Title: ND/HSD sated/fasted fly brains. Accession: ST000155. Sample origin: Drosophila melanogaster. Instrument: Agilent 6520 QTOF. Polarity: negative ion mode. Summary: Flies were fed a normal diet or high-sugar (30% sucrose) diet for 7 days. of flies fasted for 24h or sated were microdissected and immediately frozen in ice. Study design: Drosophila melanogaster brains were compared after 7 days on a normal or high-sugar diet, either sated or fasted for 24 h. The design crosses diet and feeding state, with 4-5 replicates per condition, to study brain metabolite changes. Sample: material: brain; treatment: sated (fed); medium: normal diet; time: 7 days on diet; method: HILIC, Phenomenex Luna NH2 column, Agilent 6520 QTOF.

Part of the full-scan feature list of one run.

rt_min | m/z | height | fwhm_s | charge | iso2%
7.71 | 225.078 | 9.3e2 | 17 | - | -
7.72 | 119.976 | 9.2e2 | 14 | - | -
7.72 | 730.565 | 7.0e2 | 15 | - | -
7.76 | 177.038 | 7.8e2 | 23 | - | -
7.77 | 154.049 | 7.9e2 | 9 | - | -
7.77 | 135.971 | 7.0e2 | 69 | - | -
7.79 | 115.066 | 1.6e3 | 6 | - | -
7.81 | 210.922 | 1.4e3 | 22 | - | -
7.81 | 258.922 | 1.2e3 | 15 | - | -
7.81 | 266.013 | 1.1e3 | 23 | - | -
7.82 | 423.037 | 1.3e3 | 7 | - | -
7.82 | 286.912 | 8.8e2 | 20 | - | -
7.82 | 128.033 | 6.6e2 | 70 | - | -
7.84 | 452.137 | 7.4e2 | 37 | - | -
7.86 | 256.233 | 6.6e2 | 27 | - | -
7.87 | 714.507 | 1.1e3 | 78 | - | -
7.87 | 729.562 | 1.0e3 | 18 | - | -
7.87 | 270.882 | 9.5e2 | 16 | - | -
7.87 | 265.148 | 7.1e2 | 30 | - | -
7.89 | 249.032 | 1.8e3 | 56 | - | -
7.92 | 233.045 | 9.6e2 | 16 | - | -
7.92 | 286.908 | 7.5e2 | 6 | - | -
7.96 | 176.981 | 1.2e3 | 8 | - | -
7.96 | 212.072 | 9.9e2 | 78 | - | -
7.97 | 691.974 | 7.9e2 | 20 | - | -
7.99 | 958.977 | 7.2e2 | 7 | - | -
8.01 | 174.955 | 1.4e3 | 54 | - | -
8.01 | 377.255 | 8.1e2 | 6 | - | -
8.01 | 285.044 | 8.1e2 | 11 | - | -
8.02 | 115.064 | 1.5e3 | 8 | - | -
8.02 | 212.074 | 7.0e2 | 8 | - | -
8.04 | 210.919 | 1.3e3 | 14 | - | -
8.04 | 215.035 | 1.1e3 | 31 | - | -
8.04 | 315.251 | 8.5e2 | 13 | - | -
8.04 | 431.155 | 7.3e2 | 14 | - | -
8.06 | 325.016 | 7.6e2 | 18 | - | -
8.07 | 258.180 | 8.2e2 | 25 | - | -
8.07 | 292.890 | 8.1e2 | 36 | - | -
8.07 | 135.032 | 7.6e2 | 4 | - | -
8.07 | 325.021 | 6.9e2 | 20 | - | -
8.07 | 281.251 | 6.8e2 | 14 | - | -
8.09 | 176.978 | 1.2e3 | 5 | - | -
8.09 | 286.912 | 1.2e3 | 22 | - | -
8.09 | 134.972 | 6.9e2 | 46 | - | -
8.09 | 171.081 | 6.8e2 | 7 | - | -
8.11 | 232.025 | 6.8e2 | 8 | - | -
8.14 | 199.168 | 1.2e3 | 18 | - | -
8.14 | 192.902 | 1.1e3 | 42 | - | -
8.14 | 744.551 | 7.0e2 | 55 | - | -
8.19 | 716.517 | 8.7e2 | 9 | - | -
8.19 | 997.023 | 8.1e2 | 8 | - | -
8.19 | 180.037 | 8.1e2 | 9 | - | -
8.21 | 155.946 | 1.5e3 | 61 | - | -
8.21 | 203.082 | 1.1e3 | 26 | - | -
8.21 | 270.884 | 8.7e2 | 8 | - | -
8.22 | 206.006 | 1.4e3 | 31 | - | -
8.22 | 261.056 | 1.0e3 | 88 | - | -
8.22 | 134.973 | 8.4e2 | 35 | - | -
8.27 | 193.053 | 1.6e3 | 89 | - | -
8.27 | 210.922 | 1.6e3 | 29 | - | -
8.27 | 177.039 | 1.0e3 | 69 | - | -
8.27 | 130.088 | 8.9e2 | 21 | - | -
8.31 | 285.043 | 8.7e2 | 6 | - | -
8.32 | 208.069 | 1.6e3 | 138 | - | -
8.32 | 249.032 | 1.6e3 | 14 | - | -
8.32 | 233.041 | 9.8e2 | 13 | - | -
8.32 | 149.044 | 8.4e2 | 8 | - | -
8.32 | 171.011 | 8.0e2 | 15 | - | -
8.34 | 456.168 | 6.7e2 | 8 | - | -
8.36 | 115.072 | 1.1e3 | 23 | - | -
8.36 | 215.032 | 1.1e3 | 13 | - | -
8.36 | 171.077 | 8.8e2 | 6 | - | -
8.37 | 283.987 | 6.6e2 | 32 | - | -
8.39 | 549.128 | 7.9e2 | 9 | - | -
8.39 | 268.078 | 7.6e2 | 7 | - | -
8.41 | 997.013 | 1.1e3 | 64 | - | -
8.41 | 691.974 | 9.5e2 | 54 | - | -
8.44 | 135.033 | 1.1e3 | 6 | - | -
8.44 | 206.006 | 9.8e2 | 17 | - | -
8.44 | 230.986 | 8.2e2 | 12 | - | -
8.44 | 152.935 | 7.4e2 | 39 | - | -
8.46 | 1000.923 | 1.5e3 | 141 | - | -
8.46 | 206.010 | 1.1e3 | 17 | - | -
8.46 | 88.040 | 9.6e2 | 31 | - | -
8.46 | 171.082 | 7.7e2 | 5 | - | -
8.46 | 212.074 | 7.4e2 | 16 | - | -
8.47 | 120.037 | 8.3e2 | 63 | - | -
8.47 | 288.911 | 8.1e2 | 4 | - | -
8.49 | 258.920 | 1.6e3 | 70 | - | -
8.49 | 286.911 | 1.6e3 | 30 | - | -
8.49 | 285.048 | 1.1e3 | 8 | - | -
8.49 | 233.923 | 8.9e2 | 41 | - | -
8.49 | 235.180 | 7.7e2 | 17 | - | -
8.49 | 325.017 | 7.2e2 | 18 | - | -
8.49 | 114.927 | 6.7e2 | 6 | - | -
8.51 | 165.979 | 1.1e3 | 8 | - | -
8.52 | 173.957 | 2.1e3 | 99 | - | -
8.52 | 215.035 | 9.0e2 | 10 | - | -
8.52 | 265.145 | 7.5e2 | 21 | - | -
8.54 | 288.906 | 7.3e2 | 6 | - | -
